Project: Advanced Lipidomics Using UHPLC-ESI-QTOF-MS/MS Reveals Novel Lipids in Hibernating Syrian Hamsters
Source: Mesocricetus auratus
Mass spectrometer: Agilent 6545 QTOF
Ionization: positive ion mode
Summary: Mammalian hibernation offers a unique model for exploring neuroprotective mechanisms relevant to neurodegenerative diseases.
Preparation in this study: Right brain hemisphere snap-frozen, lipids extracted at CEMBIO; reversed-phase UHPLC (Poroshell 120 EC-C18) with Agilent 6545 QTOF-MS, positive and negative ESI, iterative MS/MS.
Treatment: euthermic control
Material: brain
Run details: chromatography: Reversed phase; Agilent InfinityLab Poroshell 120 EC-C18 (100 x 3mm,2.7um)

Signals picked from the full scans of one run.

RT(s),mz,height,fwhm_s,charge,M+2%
754,819.594,6.9e2,8,-,-
755,1202.334,5.9e3,4,-,-
755,1100.871,3.2e3,4,1,-
755,1499.988,1.3e3,5,-,-
755,1478.004,1.3e3,9,-,-
755,920.862,9.9e2,9,-,-
755,751.657,8.3e2,12,-,-
755,413.266,6.9e2,20,-,-
756,747.639,2.3e3,7,1,-
756,898.727,2.1e3,8,1,-
756,575.502,2.1e3,7,-,-
756,800.714,1.9e3,5,1,-
756,1076.870,1.9e3,20,1,-
756,543.343,1.8e3,7,-,-
756,957.820,7.1e2,5,-,-
756,877.763,6.9e2,16,-,-
757,737.556,3.2e3,5,1,-
757,855.705,3.2e3,13,-,-
757,601.518,1.9e3,7,-,-
757,777.670,1.4e3,9,-,-
757,1449.974,1.3e3,4,-,-
757,780.751,1.2e3,7,-,-
757,1427.992,1.1e3,4,-,-
757,516.420,7.8e2,326,-,-
758,652.644,2.7e3,25,-,-
758,710.712,2.7e3,5,-,-
758,930.763,2.2e3,6,1,-
758,985.769,1.7e3,15,1,-
758,867.759,1.7e3,17,1,-
758,894.691,1.4e3,6,-,-
758,846.690,1.1e3,7,-,-
758,653.640,9.3e2,17,-,-
758,1454.003,9.1e2,8,-,-
758,826.716,8.9e2,22,-,-
759,754.738,2.8e3,5,1,-
759,1183.392,1.7e3,4,1,-
759,723.639,1.7e3,6,-,-
759,718.666,1.2e3,6,-,-
759,1142.367,1.0e3,4,1,109
759,803.683,9.1e2,7,-,-
